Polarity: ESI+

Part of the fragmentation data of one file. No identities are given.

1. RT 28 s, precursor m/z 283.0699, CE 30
# M/Z,Intensity
89.060,279
131.118,196
239.106,5356
283.070,10000

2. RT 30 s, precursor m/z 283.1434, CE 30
# M/Z,Intensity
89.060,390
131.118,547
239.106,10000

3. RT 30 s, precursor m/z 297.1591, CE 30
# M/Z,Intensity
59.061,10000
239.106,2544
297.160,594

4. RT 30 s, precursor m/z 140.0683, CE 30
# M/Z,Intensity
74.097,8882
114.089,1405
140.068,10000

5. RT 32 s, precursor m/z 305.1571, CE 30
# M/Z,Intensity
60.953,104
150.812,91
169.012,96
224.010,87
277.049,98
305.157,10000

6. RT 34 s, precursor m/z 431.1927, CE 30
# M/Z,Intensity
80.948,9634
192.066,6968
194.081,3440
209.200,2708
209.209,3066
227.977,2473
297.698,2390
325.314,2412
387.155,10000
423.487,3533

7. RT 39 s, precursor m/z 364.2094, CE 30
# M/Z,Intensity
95.904,404
267.958,507
362.016,533
364.209,10000

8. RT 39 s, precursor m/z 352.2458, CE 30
# M/Z,Intensity
88.060,94
88.063,62
194.115,94
222.148,68
334.236,71
352.246,10000

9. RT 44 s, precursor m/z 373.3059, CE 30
# M/Z,Intensity
59.061,5649
81.070,4175
120.885,3486
155.930,3215
170.117,4094
264.232,7485
275.200,5737
292.227,6704
310.237,6157
328.248,10000

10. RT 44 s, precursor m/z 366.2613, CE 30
# M/Z,Intensity
59.061,75
81.019,105
180.099,81
194.115,314
222.110,95
266.137,119
280.152,282
306.167,101
348.250,165
366.262,10000

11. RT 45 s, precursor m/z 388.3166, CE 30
# M/Z,Intensity
53.036,711
59.061,10000
180.820,803
294.243,4226

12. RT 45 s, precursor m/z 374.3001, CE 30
# M/Z,Intensity
94.924,6641
120.985,8203
156.107,7598
209.207,10000

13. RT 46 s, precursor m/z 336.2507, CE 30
# M/Z,Intensity
85.912,130
336.251,10000

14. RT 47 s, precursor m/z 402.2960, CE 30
# M/Z,Intensity
59.061,10000
96.085,411
177.873,409
209.206,563
260.133,494
267.037,455
275.148,427
283.896,426

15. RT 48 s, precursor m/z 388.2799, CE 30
# M/Z,Intensity
59.061,10000
127.035,1172
172.902,1168
189.086,1281
189.991,1152
203.102,1507
218.077,1556
232.092,4123
267.809,1170
297.054,1186

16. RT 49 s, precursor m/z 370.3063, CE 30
# M/Z,Intensity
59.061,10000

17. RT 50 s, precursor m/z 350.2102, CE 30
# M/Z,Intensity
81.019,6336
94.027,4131
206.115,3354
220.131,2391
248.126,7243
262.141,5368
276.157,10000
290.172,1510
332.220,3009
350.209,4799

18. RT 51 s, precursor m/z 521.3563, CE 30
# M/Z,Intensity
81.019,2739
220.131,4346
234.110,8452
248.126,9028
262.142,3899
276.157,3916
332.219,5088
334.235,6152
475.351,9448
521.357,10000

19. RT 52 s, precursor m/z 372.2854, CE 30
# M/Z,Intensity
59.061,10000

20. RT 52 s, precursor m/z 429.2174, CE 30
# M/Z,Intensity
74.879,136
327.149,305
341.165,230
362.176,161
396.293,166
400.081,143
400.179,263
411.985,147
419.483,155
429.217,10000

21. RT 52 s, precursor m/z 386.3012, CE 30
# M/Z,Intensity
59.061,10000
74.097,500

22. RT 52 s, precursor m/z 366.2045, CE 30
# M/Z,Intensity
91.936,949
100.939,850
180.099,1218
206.116,1823
222.112,1083
249.186,1041
366.203,10000

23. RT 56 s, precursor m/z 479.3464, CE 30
# M/Z,Intensity
81.019,589
206.115,1433
210.110,445
220.131,10000
290.209,3267
292.225,356
293.219,383
307.236,818
433.340,717
479.344,664

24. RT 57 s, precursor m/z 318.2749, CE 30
# M/Z,Intensity
52.915,6984
61.966,9030
75.072,7989
85.963,7445
119.930,8468
177.997,8096
241.155,10000

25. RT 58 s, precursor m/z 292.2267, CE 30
# M/Z,Intensity
57.071,446
81.071,484
95.086,425
149.096,627
151.112,574
163.112,473
177.128,619
179.143,582
275.201,2988
292.226,10000

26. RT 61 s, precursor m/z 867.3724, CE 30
# M/Z,Intensity
453.168,10000

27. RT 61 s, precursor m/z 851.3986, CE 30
# M/Z,Intensity
437.195,10000

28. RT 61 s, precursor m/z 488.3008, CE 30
# M/Z,Intensity
74.097,10000
119.086,817

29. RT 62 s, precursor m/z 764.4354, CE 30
# M/Z,Intensity
81.019,432
94.027,1292
151.097,301
166.084,431
222.111,365
350.231,4287
437.194,10000

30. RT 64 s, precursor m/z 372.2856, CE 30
# M/Z,Intensity
56.999,1046
59.061,10000
64.074,1109
78.905,969
192.161,1195
281.058,1203

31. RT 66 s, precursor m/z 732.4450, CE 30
# M/Z,Intensity
318.240,828
437.194,10000

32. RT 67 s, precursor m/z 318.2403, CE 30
# M/Z,Intensity
79.558,116
124.979,55
228.009,53
303.505,114
318.240,10000

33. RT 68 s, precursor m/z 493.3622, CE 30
# M/Z,Intensity
81.019,477
94.027,559
196.095,592
206.116,2922
220.131,10000
234.147,831
293.220,1078
318.240,3142
447.358,475
493.362,472

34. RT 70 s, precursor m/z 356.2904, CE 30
# M/Z,Intensity
59.061,10000
63.933,311
81.071,372
98.127,399
102.932,345
161.847,332
294.244,451
309.080,410

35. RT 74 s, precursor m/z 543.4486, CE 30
# M/Z,Intensity
59.061,10000
256.203,325

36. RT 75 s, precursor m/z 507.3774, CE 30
# M/Z,Intensity
81.019,419
206.115,1963
210.110,491
220.131,10000
234.146,493
307.236,950
318.240,3113
461.372,518
507.377,373

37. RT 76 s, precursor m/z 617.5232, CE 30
# M/Z,Intensity
320.256,10000

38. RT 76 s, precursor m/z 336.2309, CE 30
# M/Z,Intensity
81.019,1284
94.027,848
208.131,453
220.131,10000
234.147,758
248.162,663
318.240,845
336.230,497

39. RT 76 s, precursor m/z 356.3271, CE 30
# M/Z,Intensity
59.061,10000

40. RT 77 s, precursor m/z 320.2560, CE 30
# M/Z,Intensity
80.062,105
209.206,65
320.256,10000

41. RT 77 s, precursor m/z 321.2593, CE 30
# M/Z,Intensity
321.131,71
321.202,51
321.259,10000

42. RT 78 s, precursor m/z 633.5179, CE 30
# M/Z,Intensity
81.019,829
94.027,341
220.131,5088
234.148,333
318.241,879
320.256,10000
336.251,8843

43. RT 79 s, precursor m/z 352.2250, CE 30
# M/Z,Intensity
88.069,2820
236.105,2214
352.230,10000

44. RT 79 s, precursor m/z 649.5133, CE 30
# M/Z,Intensity
81.019,1036
94.027,510
220.131,5303
318.240,498
336.251,10000

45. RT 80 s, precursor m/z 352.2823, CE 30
# M/Z,Intensity
88.069,115
352.282,10000

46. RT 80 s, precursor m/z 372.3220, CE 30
# M/Z,Intensity
59.061,10000

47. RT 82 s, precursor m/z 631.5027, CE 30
# M/Z,Intensity
318.241,10000
336.251,710

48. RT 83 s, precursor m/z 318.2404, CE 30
# M/Z,Intensity
318.241,10000

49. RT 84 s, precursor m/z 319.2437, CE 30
# M/Z,Intensity
51.017,130
194.912,117
198.805,121
227.948,129
259.174,121
275.885,115
319.244,10000

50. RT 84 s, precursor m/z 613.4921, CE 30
# M/Z,Intensity
318.241,10000

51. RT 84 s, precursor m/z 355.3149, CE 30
# M/Z,Intensity
59.061,10000
60.056,318
60.058,526
60.065,1257
60.082,1477
296.258,659

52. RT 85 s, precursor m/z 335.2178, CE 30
# M/Z,Intensity
53.030,1004
56.031,1134
57.023,1030
129.136,1071
227.182,1049
335.217,10000

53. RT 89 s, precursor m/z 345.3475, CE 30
# M/Z,Intensity
69.071,403
81.071,336
83.086,327
95.086,311
97.102,400
247.241,438
265.253,359
282.279,10000

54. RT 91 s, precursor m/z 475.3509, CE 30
# M/Z,Intensity
196.095,10000
302.245,468
475.351,7207

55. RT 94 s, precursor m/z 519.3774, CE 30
# M/Z,Intensity
194.116,400
206.115,1829
210.110,864
220.131,10000
318.241,1257
320.257,753
335.231,571
349.246,551
489.367,458
519.376,493

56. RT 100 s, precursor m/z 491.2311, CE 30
# M/Z,Intensity
59.061,10000

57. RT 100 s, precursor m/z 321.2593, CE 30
# M/Z,Intensity
209.204,78
303.490,121
321.259,10000

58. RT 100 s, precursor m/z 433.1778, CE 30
# M/Z,Intensity
119.086,10000

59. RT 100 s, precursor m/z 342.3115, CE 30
# M/Z,Intensity
69.099,6455
70.918,5635
107.978,7373
198.244,6689
209.206,9932
225.825,6411
290.227,6362
297.262,10000

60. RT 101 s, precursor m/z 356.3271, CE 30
# M/Z,Intensity
59.061,10000

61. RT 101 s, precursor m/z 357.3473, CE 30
# M/Z,Intensity
59.061,10000
60.064,1084
60.082,6406
280.263,377

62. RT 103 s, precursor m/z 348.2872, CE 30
# M/Z,Intensity
61.978,91
90.068,92
146.969,113
159.815,95
180.884,97
297.704,102
302.245,202
336.888,125
348.287,10000

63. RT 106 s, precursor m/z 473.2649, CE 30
# M/Z,Intensity
59.061,10000

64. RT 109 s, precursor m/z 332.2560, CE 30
# M/Z,Intensity
58.066,81
80.026,95
83.062,156
91.055,151
137.860,89
216.783,93
229.138,100
263.721,101
302.245,163
332.256,10000

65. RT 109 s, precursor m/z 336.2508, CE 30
# M/Z,Intensity
81.019,2362
94.027,1364
180.099,704
194.115,472
206.115,3066
220.131,6333
234.147,358
248.162,542
318.239,876
336.251,10000

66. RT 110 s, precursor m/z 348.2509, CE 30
# M/Z,Intensity
302.246,10000
348.251,970

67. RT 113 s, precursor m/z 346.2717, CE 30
# M/Z,Intensity
346.234,203
346.272,10000

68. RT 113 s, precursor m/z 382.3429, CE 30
# M/Z,Intensity
59.061,10000

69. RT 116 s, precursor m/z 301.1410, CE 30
# M/Z,Intensity
140.961,114
192.774,145
240.987,112
245.079,211
283.282,163
301.141,10000

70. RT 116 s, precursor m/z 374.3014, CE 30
# M/Z,Intensity
80.104,10000
105.864,9619
117.029,9631
132.851,9243
151.952,9787
171.081,8899
173.981,8943
271.721,9831
321.168,9593
348.063,8987

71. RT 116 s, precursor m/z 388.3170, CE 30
# M/Z,Intensity
59.061,10000

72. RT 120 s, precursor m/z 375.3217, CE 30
# M/Z,Intensity
65.011,7764
78.931,6738
91.945,7676
109.102,10000
209.203,7627
258.858,6484
285.876,6328

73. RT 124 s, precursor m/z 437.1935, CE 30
# M/Z,Intensity
219.280,90
249.936,100
296.231,90
368.789,91
437.194,10000

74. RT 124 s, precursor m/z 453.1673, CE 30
# M/Z,Intensity
57.020,279
83.033,264
190.959,323
221.006,297
277.873,256
279.267,305
336.127,311
382.999,344
441.376,367
453.167,10000

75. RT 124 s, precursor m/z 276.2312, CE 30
# M/Z,Intensity
113.865,1092
119.086,1125
161.132,984
217.195,1104
241.195,1082
246.184,1042
259.206,1477
266.939,1022
276.231,10000

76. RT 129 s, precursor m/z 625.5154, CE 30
# M/Z,Intensity
67.055,6382
81.071,5034
95.086,5146
105.071,5015
107.086,5361
109.102,10000
135.117,4934
172.134,7549
594.455,5190
594.509,5078

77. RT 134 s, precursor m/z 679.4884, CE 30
# M/Z,Intensity
59.061,1012
81.019,1787
94.027,1086
180.099,1049
194.115,8311
206.115,2615
220.131,10000
266.136,3689
318.240,1813
382.221,1189

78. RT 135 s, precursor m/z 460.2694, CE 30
# M/Z,Intensity
69.034,312
107.086,496
119.086,10000
135.080,2056
281.138,398
415.211,2292
460.268,401

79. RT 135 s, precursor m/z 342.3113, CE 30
# M/Z,Intensity
59.061,5943
76.039,5630
176.958,6020
263.021,6504
297.262,10000

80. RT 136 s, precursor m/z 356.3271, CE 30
# M/Z,Intensity
59.061,10000

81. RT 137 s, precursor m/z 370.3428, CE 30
# M/Z,Intensity
52.040,2903
59.061,10000
101.081,3052
118.899,2798
197.811,3411
209.207,6396
217.904,2742

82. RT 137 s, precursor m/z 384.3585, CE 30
# M/Z,Intensity
59.061,10000

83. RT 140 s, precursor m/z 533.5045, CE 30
# M/Z,Intensity
59.061,10000
254.248,348

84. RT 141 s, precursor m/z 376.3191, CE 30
# M/Z,Intensity
71.089,106
94.078,143
112.037,110
156.172,124
247.817,119
275.171,140
275.187,143
290.875,126
350.212,120
376.319,10000

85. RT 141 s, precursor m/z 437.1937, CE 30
# M/Z,Intensity
57.930,122
129.143,155
130.125,162
134.093,125
253.828,130
280.011,127
330.996,131
349.034,123
437.194,10000

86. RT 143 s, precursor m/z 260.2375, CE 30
# M/Z,Intensity
65.058,89
133.089,117
260.237,10000

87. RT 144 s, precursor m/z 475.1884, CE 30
# M/Z,Intensity
119.086,10000

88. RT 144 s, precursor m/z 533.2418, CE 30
# M/Z,Intensity
59.061,10000
254.248,356

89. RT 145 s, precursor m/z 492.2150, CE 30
# M/Z,Intensity
119.086,10000
209.205,367
475.188,1021

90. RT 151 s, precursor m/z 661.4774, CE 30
# M/Z,Intensity
81.019,790
194.115,4399
206.116,1106
220.131,10000
234.147,800
248.126,3550
248.162,745
318.240,2201
364.209,629
661.474,1902

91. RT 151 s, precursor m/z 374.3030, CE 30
# M/Z,Intensity
303.503,182
374.303,10000

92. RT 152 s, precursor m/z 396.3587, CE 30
# M/Z,Intensity
77.165,2532
131.274,2571
158.857,1990
170.775,1996
234.578,2107
236.321,2126
303.486,6470
303.508,5488
351.458,1949
352.322,10000

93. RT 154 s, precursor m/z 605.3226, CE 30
# M/Z,Intensity
59.061,10000
113.062,302

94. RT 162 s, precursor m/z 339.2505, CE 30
# M/Z,Intensity
339.250,10000
339.299,123

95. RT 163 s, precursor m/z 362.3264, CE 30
# M/Z,Intensity
85.948,4749
96.948,5294
145.189,4544
189.997,5350
241.216,10000

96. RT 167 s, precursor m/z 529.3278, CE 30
# M/Z,Intensity
73.987,4360
87.062,4600
103.885,4329
119.854,4265
133.101,10000
331.680,4482
396.111,4543

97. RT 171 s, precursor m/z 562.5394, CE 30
# M/Z,Intensity
69.071,6919
81.071,4688
95.086,5205
97.102,3494
114.092,3804
235.128,3625
280.263,3542
281.267,3484
282.279,10000
283.283,7827

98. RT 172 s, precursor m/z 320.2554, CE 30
# M/Z,Intensity
65.907,285
69.926,289
69.945,303
69.995,276
162.821,289
182.871,289
262.311,301
320.256,10000

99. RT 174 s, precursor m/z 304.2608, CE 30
# M/Z,Intensity
59.079,101
76.064,93
99.030,94
112.848,84
179.082,93
304.261,10000

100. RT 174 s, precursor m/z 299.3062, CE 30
# M/Z,Intensity
55.055,6187
57.071,8086
67.055,4951
69.070,10000
71.086,7080
95.086,5151
97.102,5537
192.229,4290
196.899,4775
276.104,4487

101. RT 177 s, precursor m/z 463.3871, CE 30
# M/Z,Intensity
97.965,126
115.844,182
125.873,152
125.973,117
186.949,121
207.195,141
208.131,199
267.217,116
431.361,564
463.387,10000

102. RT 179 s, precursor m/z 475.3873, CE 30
# M/Z,Intensity
107.886,118
119.086,158
138.099,107
194.116,265
224.181,106
228.890,110
230.092,108
443.360,795
465.763,112
475.387,10000

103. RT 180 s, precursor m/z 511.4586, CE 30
# M/Z,Intensity
59.061,10000
493.229,424

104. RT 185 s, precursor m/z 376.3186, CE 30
# M/Z,Intensity
55.924,62
94.078,121
94.081,98
209.205,53
245.042,56
253.232,64
291.004,64
368.738,60
376.318,10000

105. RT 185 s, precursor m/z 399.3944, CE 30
# M/Z,Intensity
63.020,3423
69.071,5151
97.102,5923
140.865,4419
226.200,3650
228.195,4133
304.379,3586
319.299,4204
336.325,10000
369.076,3977

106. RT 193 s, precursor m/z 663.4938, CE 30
# M/Z,Intensity
59.061,1550
81.019,1322
180.100,3308
194.115,7554
206.115,8828
220.131,10000
222.110,5708
318.240,2035
350.229,1063
663.488,1129

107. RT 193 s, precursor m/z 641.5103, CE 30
# M/Z,Intensity
57.071,4690
59.061,10000
67.055,6177
81.070,3960
95.086,6904
97.102,3811
109.102,7407
170.117,5640
280.263,5342
408.032,3770

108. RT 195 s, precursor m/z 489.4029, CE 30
# M/Z,Intensity
208.131,159
240.181,51
337.002,54
457.343,77
457.376,578
486.758,60
489.402,10000

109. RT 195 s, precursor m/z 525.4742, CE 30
# M/Z,Intensity
59.061,10000

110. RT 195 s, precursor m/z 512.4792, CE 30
# M/Z,Intensity
57.071,735
59.061,3184
68.968,840
154.123,10000
171.149,7266
290.038,694
365.741,684
386.811,880
435.394,8330
436.397,2676

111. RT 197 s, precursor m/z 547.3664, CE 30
# M/Z,Intensity
50.019,648
53.914,750
59.061,10000
81.003,792
85.008,800
112.850,803
210.185,841
381.663,831
418.277,847

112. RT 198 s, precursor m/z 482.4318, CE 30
# M/Z,Intensity
59.061,10000
209.205,313

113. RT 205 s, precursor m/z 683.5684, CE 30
# M/Z,Intensity
59.061,10000

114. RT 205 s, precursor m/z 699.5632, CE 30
# M/Z,Intensity
59.061,10000

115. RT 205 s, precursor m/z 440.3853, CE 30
# M/Z,Intensity
59.061,10000

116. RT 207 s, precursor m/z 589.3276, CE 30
# M/Z,Intensity
59.061,10000

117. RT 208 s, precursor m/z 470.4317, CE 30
# M/Z,Intensity
59.061,10000
407.370,480

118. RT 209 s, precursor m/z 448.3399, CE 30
# M/Z,Intensity
81.019,981
94.027,3481
108.042,1042
151.097,1525
166.084,2798
206.115,10000
220.131,1713
302.246,1495
318.240,1935
448.339,1517
